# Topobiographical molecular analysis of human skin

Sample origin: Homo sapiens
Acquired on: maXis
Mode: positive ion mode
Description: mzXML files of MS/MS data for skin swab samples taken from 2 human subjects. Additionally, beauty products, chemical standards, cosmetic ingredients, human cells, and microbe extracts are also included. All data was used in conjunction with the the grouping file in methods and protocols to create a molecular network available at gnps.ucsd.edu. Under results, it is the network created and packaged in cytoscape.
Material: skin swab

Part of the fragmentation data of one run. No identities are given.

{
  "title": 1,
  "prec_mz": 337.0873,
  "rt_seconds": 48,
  "ms2": [[127.0483, 605], [184.0120, 696], [206.9688, 757], [212.1985, 636], [221.0852, 969], [228.0268, 727], [238.2289, 757], [257.2454, 999], [264.8581, 636], [268.2664, 696], [294.6903, 636], [303.1911, 727], [303.3008, 727], [321.3067, 666]]
}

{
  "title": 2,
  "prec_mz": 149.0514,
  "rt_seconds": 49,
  "ms2": [[105.0320, 999], [106.0365, 325], [113.0622, 230], [117.1016, 182], [118.9353, 174], [128.0227, 198], [135.0403, 151]]
}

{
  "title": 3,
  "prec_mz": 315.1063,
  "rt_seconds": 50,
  "ms2": [[105.0328, 444], [134.0418, 75], [144.0459, 89], [149.0576, 999], [150.0608, 146], [167.0354, 72], [175.1222, 66], [183.0988, 60], [209.1855, 66], [211.2061, 60], [219.0471, 69], [254.9193, 63], [274.8975, 72], [281.2130, 72]]
}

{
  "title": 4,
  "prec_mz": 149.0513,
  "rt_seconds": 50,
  "ms2": [[95.0515, 93], [101.9828, 112], [105.0326, 999], [106.0349, 97], [107.0805, 107], [109.0646, 107], [119.0849, 117], [121.0259, 97], [138.1026, 107]]
}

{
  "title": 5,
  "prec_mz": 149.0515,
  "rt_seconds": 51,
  "ms2": [[97.9931, 139], [105.0318, 999], [107.0373, 117], [121.0313, 94], [130.9706, 105], [132.0012, 122]]
}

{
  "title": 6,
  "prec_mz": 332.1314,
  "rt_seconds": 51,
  "ms2": [[105.0323, 199], [133.0883, 23], [149.0585, 999], [150.0609, 114], [177.0878, 21]]
}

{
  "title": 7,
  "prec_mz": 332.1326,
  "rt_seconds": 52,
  "ms2": [[95.0845, 28], [105.0326, 291], [106.0350, 49], [137.0648, 28], [149.0277, 27], [149.0588, 999], [149.1345, 29], [150.0631, 186], [151.0612, 27], [151.1443, 26], [185.0977, 30], [267.1082, 27], [315.1284, 29], [317.2460, 30]]
}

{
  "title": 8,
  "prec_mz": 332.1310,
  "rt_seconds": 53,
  "ms2": [[105.0326, 155], [149.0588, 999], [150.0624, 166], [151.0587, 26]]
}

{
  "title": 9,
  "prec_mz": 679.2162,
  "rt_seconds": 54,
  "ms2": [[149.0616, 60], [163.0738, 53], [163.9713, 53], [184.0389, 53], [279.9608, 63], [337.1032, 631], [338.1048, 152], [365.1332, 999], [366.1382, 134], [378.2073, 58], [413.2562, 55], [418.2343, 55], [426.1758, 68], [586.9902, 58]]
}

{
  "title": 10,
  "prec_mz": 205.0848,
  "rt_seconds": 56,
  "ms2": [[96.9704, 82], [115.0533, 110], [118.0610, 101], [143.0733, 142], [144.0781, 110], [146.0581, 200], [159.0896, 104], [169.1154, 68], [170.0605, 66], [186.9307, 71], [188.0701, 999], [189.0735, 167], [189.1116, 71], [203.0517, 66]]
}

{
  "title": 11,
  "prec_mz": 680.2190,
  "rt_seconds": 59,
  "ms2": [[105.0372, 51], [261.1111, 46], [337.1022, 440], [338.1087, 117], [341.2358, 49], [365.1321, 999], [366.1374, 103], [367.1502, 51], [391.1612, 49], [445.1143, 56], [472.2520, 68], [497.8919, 49], [590.5993, 56], [618.3522, 61]]
}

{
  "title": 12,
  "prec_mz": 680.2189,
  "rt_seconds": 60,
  "ms2": [[253.9238, 57], [280.9834, 57], [337.1047, 594], [338.1139, 131], [339.1154, 79], [365.1338, 999], [366.1371, 320], [368.1607, 60], [377.1877, 52], [395.1151, 66], [423.1077, 71], [469.3058, 52], [499.9926, 60], [516.8795, 52]]
}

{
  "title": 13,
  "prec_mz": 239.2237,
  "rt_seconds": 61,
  "ms2": [[93.0696, 77], [105.0310, 288], [109.1002, 170], [121.0653, 144], [123.1164, 111], [125.1328, 88], [137.1301, 125], [154.0596, 81], [163.0384, 92], [163.0740, 999], [199.1162, 100], [203.0915, 96], [205.1964, 92], [223.2049, 81]]
}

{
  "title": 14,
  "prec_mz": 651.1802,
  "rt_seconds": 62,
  "ms2": [[107.0311, 60], [204.9856, 74], [261.1083, 183], [337.1017, 999], [338.1032, 240], [339.1102, 57], [353.1564, 57], [360.9781, 57], [365.1310, 89], [454.9918, 54], [478.1458, 54], [513.1026, 77]]
}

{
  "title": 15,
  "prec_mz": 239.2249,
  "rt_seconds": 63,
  "ms2": [[91.0493, 81], [105.0325, 282], [120.0786, 81], [121.0627, 101], [145.1030, 84], [163.0734, 999], [164.0761, 131], [166.0809, 87], [173.0976, 81], [182.1236, 91], [195.1189, 77], [200.0992, 114], [213.1291, 81], [237.2152, 128]]
}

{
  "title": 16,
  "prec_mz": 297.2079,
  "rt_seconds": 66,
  "ms2": [[95.0828, 85], [111.0775, 75], [123.1137, 91], [127.1491, 78], [189.1280, 146], [195.9752, 85], [201.1777, 114], [237.1130, 107], [239.2374, 378], [247.2422, 81], [257.2448, 999], [258.2490, 218], [265.2496, 78], [275.2545, 345]]
}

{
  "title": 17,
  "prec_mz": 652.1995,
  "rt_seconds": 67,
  "ms2": [[205.0967, 45], [229.0697, 52], [262.1085, 47], [279.1531, 47], [337.1037, 999], [337.1858, 59], [338.1066, 221], [365.1397, 115], [366.1373, 42], [369.3439, 49], [480.5138, 56], [483.0973, 45], [486.8539, 49], [544.8796, 59]]
}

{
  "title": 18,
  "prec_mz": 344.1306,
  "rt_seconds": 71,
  "ms2": [[105.0318, 444], [106.0341, 90], [130.1573, 59], [163.0733, 999], [164.0765, 137], [165.0832, 45], [167.0843, 54], [174.1397, 47], [199.1638, 52], [211.0704, 68], [265.2464, 47], [293.0917, 50], [315.1778, 52], [328.0737, 47]]
}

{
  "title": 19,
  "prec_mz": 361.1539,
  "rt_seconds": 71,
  "ms2": [[105.0327, 374], [106.0339, 67], [116.0498, 26], [149.0956, 34], [163.0734, 999], [164.0773, 219], [165.0774, 28], [169.1207, 26], [193.1051, 26], [265.0165, 28], [301.1375, 30], [307.1886, 30], [314.2009, 26], [319.1896, 26]]
}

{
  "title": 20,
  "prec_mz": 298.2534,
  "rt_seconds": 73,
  "ms2": [[99.0806, 66], [109.0973, 102], [111.1153, 100], [181.0841, 75], [237.2249, 80], [239.2355, 574], [240.2395, 148], [241.2411, 91], [257.2462, 999], [258.2491, 118], [275.2578, 207], [276.2587, 148], [278.0416, 64], [296.0982, 64]]
}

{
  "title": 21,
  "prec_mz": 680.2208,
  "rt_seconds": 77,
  "ms2": [[149.0520, 67], [151.0588, 62], [185.9915, 59], [201.1891, 70], [261.1068, 56], [313.2079, 70], [337.1025, 599], [338.1056, 70], [339.1161, 101], [365.1347, 999], [366.1353, 291], [443.9739, 64], [461.9992, 67], [631.4476, 67]]
}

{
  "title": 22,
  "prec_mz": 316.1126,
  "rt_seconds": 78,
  "ms2": [[105.0311, 263], [123.0376, 39], [142.1503, 47], [149.0585, 999], [150.0627, 218], [177.0885, 134], [198.1071, 41], [254.9064, 41], [263.1682, 49], [264.1237, 41], [268.2529, 47], [272.2567, 41], [298.1127, 45], [299.1950, 43]]
}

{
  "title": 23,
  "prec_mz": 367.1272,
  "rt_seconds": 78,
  "ms2": [[130.1526, 47], [163.1473, 45], [188.1667, 42], [217.1941, 38], [219.2205, 40], [243.0990, 35], [243.2381, 50], [261.1080, 35], [285.2748, 57], [286.2831, 38], [307.0280, 40], [364.2146, 36], [365.1348, 999], [365.1938, 36]]
}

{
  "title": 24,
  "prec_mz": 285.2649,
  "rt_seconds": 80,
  "ms2": [[95.0840, 587], [103.0735, 555], [107.0847, 698], [117.0892, 555], [145.1185, 634], [149.1272, 666], [150.1340, 555], [187.1656, 920], [207.2033, 603], [219.1955, 618], [243.2307, 888], [257.2439, 587], [261.2411, 603], [265.2488, 999]]
}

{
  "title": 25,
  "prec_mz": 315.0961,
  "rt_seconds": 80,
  "ms2": [[105.0317, 316], [106.0389, 45], [149.0581, 999], [150.0648, 180], [151.0636, 47], [154.1335, 45], [177.0871, 73], [177.9965, 47], [227.0879, 45], [259.0627, 45], [263.0878, 47], [271.2541, 52], [292.0714, 45], [295.1272, 45]]
}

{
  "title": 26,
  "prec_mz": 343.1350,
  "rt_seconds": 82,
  "ms2": [[105.0318, 375], [106.0369, 51], [163.0737, 999], [164.0769, 161], [166.0707, 56], [183.0955, 92], [185.1112, 45], [198.1297, 47], [211.1281, 54], [243.9395, 45], [283.1735, 54], [305.1187, 49], [326.0243, 54], [326.1750, 56]]
}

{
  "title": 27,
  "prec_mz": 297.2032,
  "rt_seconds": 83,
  "ms2": [[107.0758, 75], [109.0972, 110], [123.1127, 138], [143.0812, 79], [156.1865, 82], [168.0906, 79], [179.1123, 79], [229.2020, 82], [239.2355, 270], [256.9581, 79], [257.2462, 999], [258.2502, 189], [272.9604, 82], [275.2546, 421]]
}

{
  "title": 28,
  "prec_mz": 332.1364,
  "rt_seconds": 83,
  "ms2": [[91.0531, 27], [105.0317, 164], [145.0476, 26], [149.0582, 999], [150.0603, 154], [151.1028, 33], [173.0971, 26], [174.1292, 27], [176.1209, 27], [183.0585, 32], [191.1816, 45], [203.8941, 29], [256.0094, 29], [315.1638, 33]]
}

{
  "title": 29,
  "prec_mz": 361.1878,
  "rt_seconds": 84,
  "ms2": [[105.0322, 482], [106.0359, 107], [116.0504, 49], [163.0734, 999], [164.0764, 209], [184.0714, 39], [186.1135, 41], [221.9730, 48], [230.0879, 42], [301.1347, 54], [301.2175, 39], [314.1093, 44], [331.2069, 39], [332.2354, 42]]
}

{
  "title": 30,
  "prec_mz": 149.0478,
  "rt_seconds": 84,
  "ms2": [[105.0314, 999], [116.0512, 145], [125.0339, 158], [127.0551, 152], [130.9635, 152], [131.0504, 172], [132.0026, 214], [133.0494, 138]]
}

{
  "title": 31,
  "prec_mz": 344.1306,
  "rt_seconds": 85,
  "ms2": [[105.0323, 382], [106.0348, 46], [118.0417, 42], [123.0423, 40], [145.0634, 39], [163.0739, 999], [164.0761, 134], [211.1255, 37], [275.0793, 37], [300.9004, 35], [301.1386, 39], [309.2029, 35]]
}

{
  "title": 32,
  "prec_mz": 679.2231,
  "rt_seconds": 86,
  "ms2": [[163.0775, 51], [165.0833, 81], [337.1028, 623], [338.1054, 187], [338.4077, 78], [365.1340, 999], [366.1362, 412], [367.1417, 105], [404.1608, 66]]
}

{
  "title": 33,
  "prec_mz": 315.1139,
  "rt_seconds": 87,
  "ms2": [[105.0327, 168], [149.0584, 999], [150.0621, 148], [151.0588, 34], [174.9961, 45], [177.0906, 74], [177.9780, 40], [192.0706, 35], [235.2463, 40], [243.1671, 40], [256.2640, 35], [277.0644, 59], [299.2677, 52], [313.3113, 42]]
}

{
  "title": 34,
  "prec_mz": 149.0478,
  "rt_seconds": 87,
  "ms2": [[105.0315, 999], [106.0366, 330], [109.0377, 193], [113.9646, 234], [121.0282, 298], [132.0027, 161], [133.0654, 169]]
}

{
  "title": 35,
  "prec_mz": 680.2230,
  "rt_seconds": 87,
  "ms2": [[239.0028, 45], [257.1017, 54], [303.1807, 47], [337.1022, 558], [337.2187, 45], [338.1073, 45], [356.8351, 47], [363.2104, 45], [365.1325, 999], [366.1382, 203], [367.1362, 65], [424.1878, 47], [532.5085, 59], [538.0928, 52]]
}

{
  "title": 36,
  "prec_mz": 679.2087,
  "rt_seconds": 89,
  "ms2": [[117.0866, 40], [163.0739, 45], [164.0783, 42], [199.0067, 33], [337.1039, 535], [338.1053, 121], [338.1576, 35], [365.1340, 999], [366.1349, 158], [367.1402, 62], [369.1376, 35], [473.7176, 35], [599.9561, 38], [653.4941, 35]]
}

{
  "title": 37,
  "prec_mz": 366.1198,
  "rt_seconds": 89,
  "ms2": [[111.0461, 832], [117.0651, 699], [164.9734, 666], [187.1456, 666], [213.1291, 633], [223.0966, 666], [243.0896, 966], [263.2330, 832], [275.0757, 699], [285.1409, 732], [285.2763, 799], [309.9617, 732], [322.1696, 766], [339.2370, 999]]
}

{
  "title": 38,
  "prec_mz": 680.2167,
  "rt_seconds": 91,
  "ms2": [[81.9170, 45], [105.0331, 100], [219.0972, 61], [257.0793, 45], [337.1015, 460], [338.1034, 136], [365.1333, 999], [365.1917, 54], [365.3809, 48], [366.1376, 206], [367.1420, 48], [416.1553, 57], [473.0341, 52], [613.4523, 45]]
}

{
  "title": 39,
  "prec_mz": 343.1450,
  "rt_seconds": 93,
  "ms2": [[105.0326, 539], [106.0350, 116], [107.0353, 77], [163.0738, 999], [164.0792, 69], [165.0785, 62], [205.1251, 74], [240.2399, 56], [265.9138, 82], [275.2603, 54], [285.0737, 64], [323.0444, 90], [328.0809, 59], [341.3347, 64]]
}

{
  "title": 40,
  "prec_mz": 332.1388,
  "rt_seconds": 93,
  "ms2": [[105.0323, 396], [106.0333, 73], [123.1127, 26], [149.0583, 999], [150.0616, 126], [151.0643, 64], [172.1175, 47], [179.1788, 27], [183.9526, 34], [239.0488, 34], [271.0282, 27], [286.1892, 31], [289.0992, 38], [318.1993, 30]]
}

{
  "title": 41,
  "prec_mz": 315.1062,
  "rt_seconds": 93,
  "ms2": [[105.0321, 291], [117.0715, 48], [149.0579, 999], [150.0615, 217], [151.0669, 48], [159.1173, 40], [169.0638, 50], [177.0912, 83], [207.9051, 42], [221.0350, 44], [239.1104, 44], [242.9842, 52], [291.1447, 59], [296.0942, 50]]
}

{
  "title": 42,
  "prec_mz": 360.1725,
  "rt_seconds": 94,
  "ms2": [[105.0320, 274], [106.0339, 24], [149.0302, 30], [163.0739, 999], [164.0767, 144], [164.1013, 23], [169.0845, 28], [221.1148, 22], [225.0791, 33], [276.9023, 29], [297.0534, 22], [321.1106, 23], [347.1409, 23], [356.2382, 26]]
}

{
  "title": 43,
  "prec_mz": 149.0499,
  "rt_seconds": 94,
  "ms2": [[105.0313, 999], [106.0339, 406], [116.0542, 255], [119.0873, 255], [123.0797, 290], [132.0006, 197], [136.9928, 325], [147.0418, 255]]
}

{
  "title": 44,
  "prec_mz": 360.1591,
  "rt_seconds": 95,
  "ms2": [[105.0326, 315], [106.0351, 23], [163.0733, 999], [164.0777, 145]]
}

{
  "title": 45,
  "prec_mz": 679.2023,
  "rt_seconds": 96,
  "ms2": [[118.0503, 50], [336.2193, 47], [337.1040, 670], [338.1058, 100], [365.1355, 999], [366.1370, 271], [367.1424, 47], [489.9519, 55], [505.2522, 55], [519.1647, 55], [562.0264, 50], [566.6407, 50], [668.9749, 60], [675.2838, 57]]
}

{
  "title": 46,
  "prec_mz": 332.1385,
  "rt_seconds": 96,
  "ms2": [[105.0323, 259], [106.0309, 31], [149.0586, 999], [150.0624, 179], [151.1004, 46], [167.0690, 37], [196.0728, 30], [253.8826, 33], [261.0443, 33], [268.0940, 28], [290.0366, 30], [291.9290, 36], [299.0615, 33], [311.0550, 30]]
}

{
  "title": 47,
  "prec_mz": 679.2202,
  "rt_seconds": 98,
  "ms2": [[165.0424, 70], [208.0686, 45], [270.9825, 50], [304.9938, 43], [311.0092, 45], [337.1020, 700], [338.1105, 144], [340.3401, 43], [343.1555, 54], [351.0711, 47], [353.0146, 45], [365.1334, 999], [366.1378, 185]]
}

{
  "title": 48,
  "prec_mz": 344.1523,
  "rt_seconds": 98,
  "ms2": [[105.0318, 274], [106.0362, 65], [115.0539, 62], [120.0633, 51], [121.0675, 45], [135.1097, 47], [143.1050, 56], [163.0733, 999], [164.0763, 122], [191.0964, 51], [193.0113, 49], [269.2474, 49], [281.0365, 51], [286.8860, 42]]
}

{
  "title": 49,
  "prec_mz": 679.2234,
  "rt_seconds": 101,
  "ms2": [[274.0874, 40], [277.0975, 44], [330.1730, 48], [337.1023, 560], [337.1639, 40], [338.1043, 139], [339.1156, 40], [365.1347, 999], [366.1379, 189], [366.2593, 46], [367.1364, 109], [397.1171, 42], [399.1840, 46], [661.5696, 44]]
}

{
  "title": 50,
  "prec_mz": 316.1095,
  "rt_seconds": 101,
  "ms2": [[105.0321, 351], [131.0799, 61], [145.0164, 52], [149.0229, 45], [149.0576, 999], [150.0622, 216], [163.0816, 47], [170.0554, 54], [177.0904, 83], [178.0921, 54], [201.0031, 47], [221.0645, 50], [247.9556, 59], [274.0677, 50]]
}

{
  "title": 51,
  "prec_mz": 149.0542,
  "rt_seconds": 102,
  "ms2": [[91.0323, 163], [105.0322, 999], [106.0364, 104], [107.0806, 155], [109.0294, 155], [113.0538, 141], [113.9640, 392], [131.9726, 163], [132.0022, 178]]
}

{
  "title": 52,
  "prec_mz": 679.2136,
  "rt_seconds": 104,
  "ms2": [[163.0765, 49], [183.0881, 56], [206.8515, 49], [313.2713, 54], [335.1009, 49], [337.1028, 438], [338.1081, 133], [338.1796, 49], [365.1327, 999], [366.1357, 207], [367.1465, 86], [381.0470, 63], [381.1052, 47], [549.8941, 63]]
}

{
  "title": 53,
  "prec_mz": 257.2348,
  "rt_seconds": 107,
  "ms2": [[95.0839, 220], [103.0735, 295], [105.0332, 325], [107.0837, 185], [117.0892, 180], [131.1028, 200], [135.1173, 215], [139.1095, 235], [153.1305, 250], [163.0721, 999], [167.1420, 275], [201.1821, 250], [229.2079, 220], [237.2179, 280]]
}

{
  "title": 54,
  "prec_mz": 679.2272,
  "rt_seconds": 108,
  "ms2": [[105.0331, 47], [149.0690, 43], [160.9886, 39], [205.0853, 52], [223.1207, 41], [227.0700, 50], [337.1038, 723], [338.1053, 230], [339.1030, 50], [340.1257, 39], [365.0655, 41], [365.1334, 999], [366.1350, 273], [367.1338, 57]]
}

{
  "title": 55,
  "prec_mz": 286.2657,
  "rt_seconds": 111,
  "ms2": [[117.0953, 577], [128.1555, 533], [135.1167, 533], [145.1208, 510], [173.1547, 510], [201.1836, 555], [205.1879, 599], [208.0629, 577], [243.2243, 999], [257.0636, 488], [258.1613, 510], [266.0827, 533], [283.0969, 599], [284.2689, 510]]
}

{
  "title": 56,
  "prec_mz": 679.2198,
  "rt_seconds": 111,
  "ms2": [[105.0270, 51], [106.0360, 54], [261.1181, 54], [299.7426, 64], [333.1421, 54], [337.1042, 696], [338.1051, 175], [341.1587, 54], [365.1326, 999], [366.1382, 250], [374.0472, 54], [388.9465, 56], [434.1095, 54], [660.6752, 54]]
}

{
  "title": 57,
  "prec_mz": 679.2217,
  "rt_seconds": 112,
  "ms2": [[261.1053, 65], [288.9372, 47], [325.2496, 45], [337.1028, 571], [338.1055, 132], [365.1339, 999], [366.1357, 404], [369.2142, 42], [375.2094, 47], [383.3208, 47], [407.0518, 45], [410.0416, 45], [424.2943, 47], [593.1434, 47]]
}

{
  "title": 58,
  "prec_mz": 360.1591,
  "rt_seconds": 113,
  "ms2": [[105.0317, 312], [106.0344, 64], [116.0508, 25], [124.9950, 28], [149.0253, 25], [155.0755, 32], [163.0744, 999], [164.0758, 190], [183.1016, 39], [285.1712, 24], [294.0491, 25], [296.1051, 32], [321.1749, 32], [343.1519, 25]]
}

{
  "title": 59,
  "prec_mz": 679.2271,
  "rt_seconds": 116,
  "ms2": [[165.0757, 50], [233.8580, 57], [243.1021, 52], [337.1023, 777], [338.1080, 130], [365.1342, 999], [365.2177, 50], [366.1411, 257], [367.1374, 87], [369.1493, 50], [510.0049, 52], [511.0830, 52], [576.9810, 52], [639.1049, 55]]
}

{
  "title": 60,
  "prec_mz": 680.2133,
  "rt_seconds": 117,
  "ms2": [[139.0389, 35], [179.0486, 29], [194.0292, 25], [209.1426, 25], [232.0252, 27], [253.1008, 28], [337.1032, 494], [338.1040, 120], [365.1337, 999], [365.2443, 32], [366.1375, 245], [367.1406, 58], [368.1387, 36], [428.9471, 25]]
}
